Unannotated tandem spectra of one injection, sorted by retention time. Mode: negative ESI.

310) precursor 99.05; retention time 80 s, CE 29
54.64 4
98.67 100

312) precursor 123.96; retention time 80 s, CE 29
61.66 100
79.61 79
104.91 5
123.85 14

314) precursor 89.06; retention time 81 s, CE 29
87.95 16
88.74 100

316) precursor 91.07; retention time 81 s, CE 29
89.76 7
90.78 100

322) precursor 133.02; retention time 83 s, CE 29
132.92 100

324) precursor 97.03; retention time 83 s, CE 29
52.68 2
96.76 100

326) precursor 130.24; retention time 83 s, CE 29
128.96 7
129.84 100

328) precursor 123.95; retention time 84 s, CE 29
61.61 100
78.95 14
79.65 63
104.91 5
123.82 14

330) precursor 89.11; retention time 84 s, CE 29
58.90 1
88.75 100

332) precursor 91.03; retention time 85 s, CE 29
71.92 1
90.73 100

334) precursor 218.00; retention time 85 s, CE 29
87.79 100
145.86 7

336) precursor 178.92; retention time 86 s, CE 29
86.80 5
88.76 19
100.96 3
106.72 5
112.77 8
117.01 3
118.91 15
130.90 7
132.95 37
134.76 100
140.75 2
142.82 34
148.91 7
158.91 3
160.80 64
178.95 2

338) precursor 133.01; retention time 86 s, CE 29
114.89 1
132.91 100

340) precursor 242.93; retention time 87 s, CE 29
96.73 7
162.95 97
170.80 100

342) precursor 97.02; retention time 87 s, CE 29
52.76 2
96.67 100

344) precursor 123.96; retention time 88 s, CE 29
61.78 100
79.12 20
79.76 68
103.98 4
104.84 5
123.81 15

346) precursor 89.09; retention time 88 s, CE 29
87.81 13
88.72 100

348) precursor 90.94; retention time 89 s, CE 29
70.88 1
90.73 100

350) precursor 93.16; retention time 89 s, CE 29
60.78 1
92.82 100

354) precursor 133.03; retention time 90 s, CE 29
114.79 2
132.94 100

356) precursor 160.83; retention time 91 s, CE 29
58.74 3
72.80 5
84.87 3
88.78 3
96.84 5
100.81 12
112.74 9
114.93 2
116.73 100
130.96 17
132.27 3
132.95 10
142.77 7
160.98 7

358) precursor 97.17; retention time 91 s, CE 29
52.69 100

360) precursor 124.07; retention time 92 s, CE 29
61.79 100
79.46 91
103.73 2
104.89 7
123.83 15

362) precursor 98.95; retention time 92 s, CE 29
54.69 4
98.80 100

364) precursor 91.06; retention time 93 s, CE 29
58.90 1
87.88 1
90.81 100

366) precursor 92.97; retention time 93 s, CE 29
91.70 7
92.79 100

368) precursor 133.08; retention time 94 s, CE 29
114.90 3
132.89 100

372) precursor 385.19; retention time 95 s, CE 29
222.90 100

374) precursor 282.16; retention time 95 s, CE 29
132.91 3
149.88 100
150.82 6

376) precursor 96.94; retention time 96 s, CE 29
52.77 3
96.65 100

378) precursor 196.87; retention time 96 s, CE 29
61.62 100
153.03 3
180.77 4

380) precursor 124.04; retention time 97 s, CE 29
61.68 100
79.11 23
79.77 74
103.92 5
104.87 6
123.88 18

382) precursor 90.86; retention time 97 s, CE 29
59.93 1
90.67 100

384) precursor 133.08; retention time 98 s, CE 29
114.82 4
132.86 100

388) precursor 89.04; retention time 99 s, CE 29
87.94 17
88.76 100

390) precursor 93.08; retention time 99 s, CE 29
92.74 100

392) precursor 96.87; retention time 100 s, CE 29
52.67 2
96.61 100

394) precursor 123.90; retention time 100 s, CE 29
61.74 100
79.15 28
79.77 55
103.69 3
104.85 9
123.87 16

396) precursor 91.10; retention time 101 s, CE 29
89.85 5
90.87 100

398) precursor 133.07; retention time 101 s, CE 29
114.75 3
132.89 100

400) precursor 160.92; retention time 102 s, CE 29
58.65 5
70.80 3
72.75 8
82.84 2
84.94 4
88.89 5
96.70 7
98.83 3
100.89 13
102.74 3
112.78 13
114.83 4
116.89 100
130.85 25
132.89 14
142.19 3
142.82 10
160.85 8

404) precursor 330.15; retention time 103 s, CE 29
312.05 100
313.11 14

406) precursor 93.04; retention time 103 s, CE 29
91.79 6
92.78 100

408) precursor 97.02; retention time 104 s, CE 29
52.76 3
96.78 100

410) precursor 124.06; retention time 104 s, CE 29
59.73 3
61.76 100
78.41 4
79.66 73
103.86 2
104.96 6
123.93 14

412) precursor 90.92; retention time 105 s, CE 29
77.05 1
90.76 100

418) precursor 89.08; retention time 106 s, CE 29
87.69 13
88.70 100

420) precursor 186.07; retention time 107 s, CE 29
90.72 21
91.79 25
92.86 20
115.81 18
116.85 15
121.97 14
122.99 14
123.88 48
125.00 52
134.88 14
140.92 30
145.84 15
146.90 39
147.78 46
148.97 19
165.77 43
166.89 100
167.98 55

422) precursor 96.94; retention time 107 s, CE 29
52.74 3
96.66 100

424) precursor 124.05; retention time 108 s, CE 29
61.61 100
78.39 3
79.61 73
104.92 4
123.91 19

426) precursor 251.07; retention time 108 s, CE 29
100.85 9
112.82 6
142.94 4
158.90 5
160.74 100

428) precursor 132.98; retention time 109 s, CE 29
114.85 5
132.83 100

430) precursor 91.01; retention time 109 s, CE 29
72.88 1
76.88 1
90.68 100

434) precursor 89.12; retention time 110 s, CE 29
58.92 100

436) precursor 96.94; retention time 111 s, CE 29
52.78 3
96.63 100

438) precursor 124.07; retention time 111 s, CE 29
61.78 100
79.60 88
91.89 2
104.02 4
104.93 9
123.71 12

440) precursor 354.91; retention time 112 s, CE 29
311.17 100

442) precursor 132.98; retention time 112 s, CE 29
114.83 4
132.83 100

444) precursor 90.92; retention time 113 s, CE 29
90.08 17
90.74 100

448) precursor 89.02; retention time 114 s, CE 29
87.75 15
88.84 100

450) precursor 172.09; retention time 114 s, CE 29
72.87 2
152.93 39
153.91 74
172.02 100

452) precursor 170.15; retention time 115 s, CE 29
71.70 4
152.04 48
153.01 100
154.05 5
170.10 27

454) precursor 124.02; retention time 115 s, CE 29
61.62 100
78.39 5
79.53 77
91.93 3
103.86 3
104.92 7
123.91 15

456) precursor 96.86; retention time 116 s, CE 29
52.80 2
96.66 100

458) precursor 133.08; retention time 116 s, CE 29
114.85 7
132.87 100

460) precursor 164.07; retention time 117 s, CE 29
71.86 2
146.95 86
163.95 100

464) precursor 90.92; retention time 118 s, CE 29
59.00 1
89.11 1
90.66 100

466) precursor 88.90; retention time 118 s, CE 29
74.77 1
88.74 100

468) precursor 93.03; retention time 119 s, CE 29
73.87 1
92.73 100

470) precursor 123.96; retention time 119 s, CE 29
59.67 3
61.68 100
78.69 9
79.64 73
103.61 3
104.84 9
123.83 21

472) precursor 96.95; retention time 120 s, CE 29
52.65 3
96.75 100

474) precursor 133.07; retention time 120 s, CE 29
114.85 5
132.95 100

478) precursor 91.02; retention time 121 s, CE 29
89.96 13
90.74 100

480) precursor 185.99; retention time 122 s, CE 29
90.81 5
91.94 5
115.85 4
121.96 5
122.93 4
123.94 16
124.93 100
125.98 4
140.96 9
141.94 3
146.06 3
146.93 15
147.81 7
165.87 8
166.93 20
167.90 13
168.96 3
186.10 8

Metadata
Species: Nicotiana tabacum
Material: leaf
Strain: White Burley
Method: LC-MS negative ion mode, Thermo LTQ
Data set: M-CMV infected Nicotiana tabacum
